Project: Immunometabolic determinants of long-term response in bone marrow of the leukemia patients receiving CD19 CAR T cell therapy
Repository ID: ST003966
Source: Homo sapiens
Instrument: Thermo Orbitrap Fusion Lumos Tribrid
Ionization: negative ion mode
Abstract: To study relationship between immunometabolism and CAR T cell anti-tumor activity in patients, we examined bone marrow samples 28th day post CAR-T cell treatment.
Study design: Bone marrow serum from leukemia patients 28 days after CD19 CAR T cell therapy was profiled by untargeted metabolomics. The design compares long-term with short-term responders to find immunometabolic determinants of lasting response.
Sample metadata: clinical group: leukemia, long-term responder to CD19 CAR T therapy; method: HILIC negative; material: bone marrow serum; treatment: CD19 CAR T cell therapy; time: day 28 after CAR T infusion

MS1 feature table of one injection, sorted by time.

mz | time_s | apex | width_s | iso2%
286.912 | 475 | 8.4e4 | 7 | -
123.902 | 475 | 8.0e4 | 47 | -
196.073 | 476 | 2.2e5 | 5 | -
149.046 | 476 | 2.1e5 | 10 | -
221.031 | 477 | 4.2e5 | 7 | -
131.035 | 477 | 2.9e5 | 5 | -
187.109 | 478 | 3.1e5 | 4 | -
132.067 | 478 | 1.9e5 | 5 | -
376.060 | 478 | 7.8e4 | 5 | -
146.082 | 478 | 9.6e5 | 4 | -
212.054 | 478 | 5.9e5 | 5 | -
135.030 | 478 | 3.3e5 | 7 | -
241.081 | 478 | 2.7e5 | 4 | -
128.035 | 478 | 1.8e5 | 5 | -
302.122 | 478 | 1.7e5 | 4 | -
105.019 | 478 | 1.7e5 | 6 | -
268.104 | 478 | 1.6e5 | 4 | -
145.062 | 478 | 1.6e5 | 6 | -
129.019 | 478 | 1.5e5 | 8 | -
197.994 | 478 | 1.0e5 | 7 | -
147.066 | 478 | 9.1e4 | 5 | -
466.129 | 478 | 8.5e4 | 5 | -
77.055 | 478 | 7.6e4 | 5 | -
294.057 | 478 | 7.5e4 | 5 | -
228.085 | 478 | 6.8e4 | 4 | -
196.994 | 479 | 1.2e6 | 9 | 9
317.021 | 479 | 9.1e5 | 3 | -
121.044 | 479 | 8.1e5 | 5 | -
179.038 | 479 | 6.0e5 | 5 | -
94.981 | 479 | 5.9e5 | 7 | -
199.070 | 479 | 4.9e5 | 4 | 4
257.000 | 479 | 4.9e5 | 3 | -
334.050 | 479 | 4.7e5 | 5 | -
208.065 | 479 | 3.7e5 | 4 | -
87.009 | 479 | 3.5e5 | 56 | -
252.047 | 479 | 3.2e5 | 5 | -
96.976 | 479 | 3.1e5 | 8 | -
173.957 | 479 | 2.8e5 | 9 | -
232.979 | 479 | 2.8e5 | 7 | -
117.019 | 479 | 2.6e5 | 6 | -
179.056 | 479 | 2.4e5 | 5 | -
167.013 | 479 | 2.4e5 | 5 | -
236.105 | 479 | 1.5e5 | 9 | -
166.984 | 479 | 1.4e5 | 5 | -
245.984 | 479 | 1.3e5 | 4 | -
76.970 | 479 | 1.3e5 | 5 | -
156.997 | 479 | 1.2e5 | 6 | -
363.076 | 479 | 1.2e5 | 4 | -
286.000 | 479 | 1.1e5 | 6 | -
184.028 | 479 | 1.1e5 | 3 | -
120.017 | 479 | 1.0e5 | 5 | -
445.080 | 479 | 1.0e5 | 4 | -
196.062 | 479 | 9.2e4 | 4 | -
226.075 | 479 | 8.2e4 | 3 | -
346.048 | 479 | 8.1e4 | 3 | -
117.001 | 479 | 8.1e4 | 6 | -
249.146 | 479 | 7.8e4 | 2 | -
495.156 | 479 | 7.6e4 | 3 | -
154.947 | 479 | 7.6e5 | 9 | -
416.053 | 479 | 3.1e5 | 6 | -
262.006 | 479 | 2.8e5 | 4 | -
174.954 | 479 | 2.5e5 | 9 | -
178.984 | 479 | 1.3e5 | 8 | -
498.056 | 479 | 8.9e4 | 6 | -
213.985 | 479 | 8.0e4 | 3 | -
286.042 | 479 | 7.4e4 | 4 | -
155.947 | 479 | 6.5e4 | 9 | -
167.021 | 480 | 3.3e5 | 3 | -
145.999 | 480 | 7.9e4 | 9 | -
124.122 | 480 | 1.2e6 | 2 | -
405.098 | 481 | 1.3e5 | 3 | -
323.095 | 481 | 9.1e4 | 3 | -
487.102 | 481 | 7.5e4 | 3 | -
241.092 | 481 | 4.0e5 | 3 | -
130.062 | 482 | 6.6e5 | 4 | -
376.072 | 482 | 3.0e5 | 4 | -
365.117 | 482 | 2.1e5 | 3 | -
188.021 | 482 | 2.1e5 | 4 | -
458.075 | 482 | 1.4e5 | 4 | -
436.165 | 482 | 1.3e5 | 2 | -
447.120 | 482 | 1.3e5 | 3 | -
215.040 | 482 | 1.0e5 | 3 | -
112.052 | 482 | 8.0e4 | 5 | -
190.018 | 482 | 6.6e4 | 4 | -
294.068 | 483 | 3.5e5 | 4 | -
186.088 | 483 | 3.3e5 | 4 | -
339.140 | 483 | 9.5e4 | 3 | -
268.092 | 484 | 8.2e4 | 6 | -
144.030 | 485 | 1.2e5 | 4 | -
194.989 | 485 | 2.7e5 | 17 | -
248.960 | 485 | 6.7e4 | 8 | -
197.963 | 486 | 9.2e4 | 6 | -
358.892 | 486 | 7.7e4 | 6 | -
236.953 | 486 | 1.3e5 | 10 | -
336.964 | 486 | 8.6e4 | 6 | -
418.913 | 486 | 7.3e4 | 6 | -
334.939 | 486 | 6.7e4 | 9 | -
254.961 | 487 | 2.5e5 | 7 | -
358.946 | 487 | 2.3e5 | 6 | -
314.928 | 487 | 1.8e5 | 6 | 22
440.949 | 487 | 1.2e5 | 6 | -
336.910 | 487 | 8.7e4 | 6 | -
276.943 | 487 | 1.5e5 | 6 | -
315.090 | 487 | 1.3e5 | 7 | -
118.051 | 488 | 9.4e5 | 2 | -
255.096 | 488 | 1.9e5 | 4 | -
351.111 | 489 | 1.2e5 | 4 | -
364.060 | 489 | 2.7e5 | 10 | -
446.064 | 489 | 1.2e5 | 4 | -
624.340 | 489 | 6.6e4 | 4 | -
176.010 | 490 | 3.7e5 | 8 | 32
282.057 | 490 | 3.6e5 | 9 | -
314.134 | 490 | 3.4e5 | 3 | -
423.098 | 490 | 2.2e5 | 4 | -
311.666 | 490 | 1.6e5 | 5 | -
214.033 | 490 | 9.6e4 | 9 | -
505.101 | 490 | 8.0e4 | 3 | -
203.029 | 491 | 8.1e5 | 7 | -
341.094 | 491 | 4.7e5 | 5 | -
400.132 | 491 | 4.7e5 | 3 | -
287.010 | 491 | 3.6e5 | 5 | -
482.135 | 491 | 2.1e5 | 3 | -
541.172 | 491 | 1.1e5 | 3 | -
317.050 | 491 | 8.8e4 | 5 | -
72.009 | 491 | 6.7e4 | 5 | -
119.054 | 491 | 6.7e5 | 5 | -
351.983 | 491 | 1.5e5 | 5 | -
398.127 | 491 | 9.0e4 | 3 | -
196.028 | 491 | 8.9e4 | 5 | -
257.087 | 492 | 3.6e5 | 3 | -
369.994 | 492 | 2.2e5 | 5 | 13
267.110 | 492 | 1.6e5 | 4 | -
256.086 | 492 | 1.3e5 | 5 | -
316.053 | 492 | 9.8e4 | 5 | -
116.047 | 492 | 7.8e4 | 3 | -
198.050 | 492 | 7.4e4 | 3 | -
334.063 | 492 | 2.4e5 | 6 | 6
409.132 | 492 | 1.4e5 | 3 | -
268.091 | 493 | 7.5e5 | 3 | -
350.095 | 493 | 1.9e5 | 3 | -
277.092 | 493 | 1.7e5 | 3 | -
418.132 | 493 | 6.8e4 | 3 | -
491.135 | 493 | 6.6e4 | 4 | -
209.054 | 493 | 6.0e5 | 4 | -
291.058 | 493 | 2.0e5 | 3 | -
432.098 | 493 | 1.2e5 | 3 | -
373.061 | 493 | 1.0e5 | 3 | -
359.095 | 493 | 7.8e4 | 3 | -
165.019 | 494 | 3.5e5 | 5 | -
230.065 | 494 | 1.2e5 | 9 | -
121.029 | 494 | 2.4e5 | 53 | -
132.067 | 495 | 2.6e5 | 4 | -
273.107 | 495 | 9.5e4 | 3 | -
460.168 | 495 | 1.3e5 | 4 | -
214.070 | 495 | 8.7e4 | 3 | -
377.086 | 496 | 2.4e5 | 4 | 32
314.928 | 496 | 1.2e5 | 4 | -
341.109 | 496 | 7.0e5 | 3 | -
401.130 | 496 | 1.3e5 | 3 | -
276.943 | 496 | 1.2e5 | 4 | -
298.114 | 498 | 5.2e5 | 4 | -
245.043 | 498 | 2.2e5 | 3 | -
242.052 | 498 | 1.9e5 | 3 | -
293.049 | 498 | 1.3e5 | 3 | -
269.088 | 498 | 9.2e4 | 3 | -
254.088 | 498 | 7.4e5 | 3 | -
241.093 | 498 | 8.3e4 | 3 | -
121.044 | 499 | 8.3e5 | 4 | -
303.005 | 499 | 3.6e5 | 3 | -
247.990 | 499 | 2.6e5 | 3 | -
242.984 | 499 | 1.5e5 | 3 | -
163.025 | 499 | 1.3e5 | 11 | -
469.030 | 499 | 9.2e4 | 9 | -
156.028 | 499 | 1.2e6 | 4 | -
196.994 | 499 | 9.4e5 | 11 | -
154.947 | 499 | 9.3e5 | 10 | -
256.991 | 499 | 6.7e5 | 3 | -
145.014 | 499 | 6.3e5 | 3 | -
305.023 | 499 | 5.7e5 | 12 | -
155.002 | 499 | 5.5e5 | 41 | -
116.929 | 499 | 5.3e5 | 28 | -
117.019 | 499 | 4.9e5 | 4 | 4
362.102 | 499 | 4.3e5 | 3 | -
135.030 | 499 | 4.2e5 | 6 | -
320.034 | 499 | 4.1e5 | 4 | -
173.957 | 499 | 3.7e5 | 10 | -
232.979 | 499 | 3.5e5 | 10 | -
387.026 | 499 | 3.5e5 | 11 | -
119.035 | 499 | 3.4e5 | 86 | -
402.037 | 499 | 3.2e5 | 4 | -
72.993 | 499 | 2.8e5 | 55 | -
311.169 | 499 | 2.4e5 | 16 | -
154.966 | 499 | 2.0e5 | 4 | -
238.031 | 499 | 1.9e5 | 4 | -
194.906 | 499 | 1.8e5 | 15 | -
325.184 | 499 | 1.7e5 | 30 | -
116.972 | 499 | 1.6e5 | 12 | -
293.114 | 499 | 1.4e5 | 3 | -
221.031 | 499 | 1.4e5 | 7 | -
484.041 | 499 | 1.3e5 | 4 | -
171.039 | 499 | 1.2e5 | 4 | -
445.108 | 499 | 9.9e4 | 2 | -
264.998 | 499 | 9.8e4 | 3 | -
197.994 | 499 | 9.7e4 | 10 | -
297.153 | 499 | 8.9e4 | 16 | -
339.200 | 499 | 8.8e4 | 31 | -
403.104 | 499 | 8.5e4 | 3 | -
191.056 | 499 | 8.3e4 | 9 | -
77.055 | 499 | 7.9e4 | 4 | -
315.096 | 499 | 7.5e4 | 3 | -
347.001 | 499 | 6.9e4 | 4 | -
96.960 | 499 | 6.7e4 | 3 | -
174.954 | 500 | 2.7e5 | 12 | -
278.973 | 500 | 1.8e5 | 3 | -
166.996 | 500 | 1.7e5 | 3 | -
360.976 | 500 | 1.4e5 | 3 | -
166.984 | 500 | 1.1e5 | 11 | -
278.000 | 500 | 9.2e4 | 12 | -
235.954 | 500 | 9.0e4 | 11 | -
413.006 | 500 | 8.7e4 | 3 | -
209.934 | 500 | 7.9e4 | 11 | -
208.935 | 500 | 7.3e5 | 14 | -
250.982 | 500 | 3.3e5 | 14 | -
248.999 | 500 | 3.3e5 | 4 | -
286.912 | 500 | 3.0e5 | 14 | -
210.931 | 500 | 2.8e5 | 14 | -
331.003 | 500 | 1.5e5 | 3 | -
288.909 | 500 | 1.4e5 | 10 | -
328.959 | 500 | 9.1e4 | 9 | -
146.966 | 501 | 2.0e5 | 8 | -
252.979 | 501 | 1.3e5 | 14 | -
286.951 | 501 | 9.5e4 | 15 | -
328.998 | 501 | 6.9e4 | 9 | -
268.901 | 501 | 6.6e4 | 14 | -
262.990 | 501 | 8.2e4 | 9 | -
290.088 | 502 | 1.8e5 | 3 | -
259.130 | 502 | 1.6e5 | 3 | -
230.115 | 502 | 1.1e5 | 3 | -
281.112 | 502 | 1.0e5 | 3 | -
440.950 | 502 | 8.4e4 | 7 | -
311.666 | 503 | 4.8e5 | 3 | -
217.003 | 503 | 3.3e5 | 16 | -
358.946 | 503 | 2.0e5 | 7 | 15
194.989 | 503 | 1.7e5 | 9 | -
624.340 | 503 | 7.0e4 | 3 | -
234.921 | 504 | 1.7e5 | 9 | -
98.972 | 504 | 9.6e4 | 9 | -
224.054 | 505 | 3.5e5 | 3 | -
306.057 | 505 | 1.7e5 | 3 | -
184.062 | 505 | 1.6e5 | 3 | -
256.961 | 505 | 3.8e5 | 15 | -
292.892 | 505 | 3.6e5 | 8 | -
254.961 | 505 | 3.2e5 | 7 | -
189.088 | 505 | 2.5e5 | 3 | -
233.924 | 505 | 2.2e5 | 26 | 10
314.928 | 505 | 2.1e5 | 6 | -
276.943 | 505 | 1.6e5 | 7 | -
292.946 | 505 | 1.6e5 | 15 | -
336.910 | 505 | 1.1e5 | 6 | -
336.964 | 505 | 9.4e4 | 7 | -
334.939 | 505 | 9.2e4 | 9 | -
370.869 | 505 | 8.6e4 | 7 | -
293.891 | 505 | 7.6e4 | 8 | -
358.892 | 505 | 7.3e4 | 6 | -
234.976 | 506 | 4.0e5 | 9 | -
301.081 | 506 | 3.0e5 | 3 | -
279.099 | 506 | 2.6e5 | 3 | -
261.088 | 506 | 1.8e5 | 3 | -
232.026 | 506 | 1.7e5 | 4 | -
310.902 | 506 | 1.4e5 | 8 | -
383.084 | 506 | 1.3e5 | 3 | -
418.913 | 506 | 7.3e4 | 6 | -
177.040 | 506 | 2.8e5 | 3 | -
259.044 | 506 | 9.0e4 | 3 | -
210.969 | 506 | 7.0e4 | 8 | -
195.089 | 507 | 5.5e5 | 3 | -
246.042 | 507 | 1.5e5 | 3 | -
319.027 | 507 | 9.5e5 | 2 | -
164.039 | 507 | 4.4e5 | 3 | -
309.068 | 507 | 3.7e5 | 2 | -
150.023 | 507 | 3.5e5 | 6 | -
230.039 | 507 | 2.0e5 | 2 | -
318.074 | 507 | 1.7e5 | 2 | -
332.090 | 507 | 1.6e5 | 2 | -
203.104 | 507 | 1.3e5 | 3 | -
287.136 | 507 | 1.1e5 | 3 | -
363.140 | 508 | 1.7e5 | 3 | -
308.075 | 508 | 9.1e4 | 3 | -
259.130 | 508 | 7.3e4 | 3 | -
242.080 | 509 | 1.2e6 | 3 | -
291.131 | 509 | 1.1e6 | 4 | -
195.045 | 509 | 1.0e6 | 3 | -
316.117 | 509 | 8.5e5 | 3 | -
121.044 | 509 | 8.2e5 | 3 | -
146.059 | 509 | 6.9e5 | 4 | -
191.020 | 509 | 6.2e5 | 3 | -
109.041 | 509 | 4.6e5 | 4 | -
101.072 | 509 | 4.5e5 | 4 | -
128.055 | 509 | 4.2e5 | 4 | -
296.995 | 509 | 3.5e5 | 4 | -
314.021 | 509 | 3.1e5 | 4 | -
374.042 | 509 | 2.7e5 | 4 | -
84.045 | 509 | 1.7e5 | 4 | -
171.066 | 509 | 1.6e5 | 4 | -
125.036 | 509 | 1.4e5 | 4 | -
173.009 | 509 | 1.3e5 | 4 | -
570.217 | 509 | 1.0e5 | 3 | -
82.030 | 509 | 9.3e4 | 5 | -
77.055 | 509 | 8.8e4 | 4 | -
114.028 | 509 | 8.7e4 | 2 | -
475.148 | 509 | 8.2e4 | 4 | -
86.025 | 509 | 7.0e4 | 5 | -
117.019 | 510 | 6.7e5 | 6 | -
329.087 | 510 | 2.0e5 | 5 | -
131.035 | 510 | 1.9e5 | 13 | -
493.121 | 510 | 8.7e4 | 4 | 51
73.029 | 510 | 7.2e5 | 27 | -
161.009 | 510 | 1.7e5 | 3 | -
203.020 | 511 | 3.1e5 | 7 | 29
649.217 | 511 | 2.0e5 | 5 | -
371.072 | 511 | 1.9e5 | 4 | -
162.015 | 511 | 1.5e5 | 3 | -
227.104 | 511 | 1.3e5 | 16 | -
245.114 | 511 | 1.2e5 | 3 | -
267.096 | 511 | 8.4e4 | 3 | -
265.021 | 511 | 7.9e4 | 7 | -
539.123 | 511 | 6.7e4 | 3 | -
395.116 | 511 | 3.3e5 | 3 | -
309.068 | 511 | 1.4e5 | 2 | -
167.044 | 511 | 6.7e4 | 4 | -
319.027 | 512 | 8.5e5 | 4 | 7
293.114 | 512 | 4.2e5 | 3 | -
230.039 | 512 | 2.2e5 | 5 | -
188.104 | 512 | 1.6e5 | 3 | -
608.190 | 512 | 7.2e4 | 2 | -
397.005 | 512 | 6.6e4 | 4 | -
440.138 | 512 | 4.6e5 | 3 | -
399.111 | 513 | 5.2e5 | 3 | -
272.995 | 513 | 4.4e5 | 3 | -
358.085 | 513 | 3.9e5 | 3 | -
487.179 | 513 | 2.4e5 | 3 | -
526.136 | 513 | 1.3e5 | 3 | -
72.009 | 513 | 9.8e4 | 4 | -
105.032 | 513 | 8.7e4 | 3 | -
567.163 | 513 | 8.2e4 | 3 | -
242.070 | 513 | 7.2e4 | 4 | -
446.152 | 514 | 6.9e5 | 3 | -
354.090 | 514 | 2.6e5 | 4 | -
189.013 | 514 | 2.1e5 | 4 | -
313.063 | 514 | 2.0e5 | 3 | -
182.013 | 514 | 1.9e5 | 4 | -
279.997 | 514 | 1.6e5 | 4 | -
279.000 | 514 | 1.6e5 | 4 | -
440.088 | 514 | 1.1e5 | 3 | -
481.115 | 514 | 1.0e5 | 3 | -
485.109 | 514 | 1.0e5 | 3 | -
259.990 | 514 | 6.8e4 | 4 | -
186.038 | 514 | 8.6e5 | 5 | -
355.978 | 514 | 2.2e5 | 4 | -
337.967 | 514 | 1.6e5 | 4 | -
161.994 | 514 | 1.3e5 | 4 | -
320.048 | 514 | 1.2e5 | 5 | -
395.066 | 514 | 7.4e4 | 3 | -
268.041 | 515 | 1.2e5 | 4 | -
350.045 | 515 | 7.0e4 | 3 | -
148.061 | 516 | 2.1e5 | 4 | -
340.074 | 516 | 8.7e4 | 4 | -
426.122 | 516 | 8.4e4 | 3 | -
258.071 | 516 | 1.1e6 | 4 | -
284.099 | 516 | 4.1e5 | 4 | -
381.101 | 516 | 1.1e5 | 4 | -
412.107 | 516 | 9.4e4 | 3 | -
299.097 | 517 | 1.2e6 | 4 | -
114.020 | 517 | 8.9e5 | 3 | -
369.083 | 517 | 1.8e5 | 3 | -
453.133 | 517 | 1.6e5 | 3 | -
189.005 | 517 | 1.4e5 | 5 | -
325.125 | 517 | 1.3e5 | 3 | -
216.024 | 517 | 1.2e5 | 5 | -
132.043 | 517 | 9.9e4 | 4 | -
300.006 | 517 | 8.9e4 | 4 | -
111.020 | 517 | 7.9e4 | 5 | -
132.049 | 517 | 6.8e5 | 3 | -
174.041 | 517 | 6.8e5 | 3 | -
305.011 | 517 | 5.9e5 | 4 | 9
311.110 | 517 | 5.8e5 | 3 | -
95.025 | 517 | 2.9e5 | 4 | -
439.117 | 517 | 2.5e5 | 3 | -
295.052 | 517 | 2.3e5 | 4 | -
367.085 | 517 | 2.2e5 | 3 | -
293.049 | 517 | 1.0e5 | 3 | -
242.052 | 517 | 1.0e5 | 3 | -
277.086 | 517 | 8.3e4 | 2 | -
269.088 | 517 | 7.8e4 | 3 | -
99.009 | 517 | 7.0e4 | 4 | -
246.987 | 517 | 6.9e4 | 4 | -
364.978 | 517 | 6.7e4 | 5 | -
473.163 | 518 | 4.4e5 | 3 | -
382.989 | 518 | 1.0e5 | 5 | -
161.057 | 518 | 1.0e5 | 4 | -
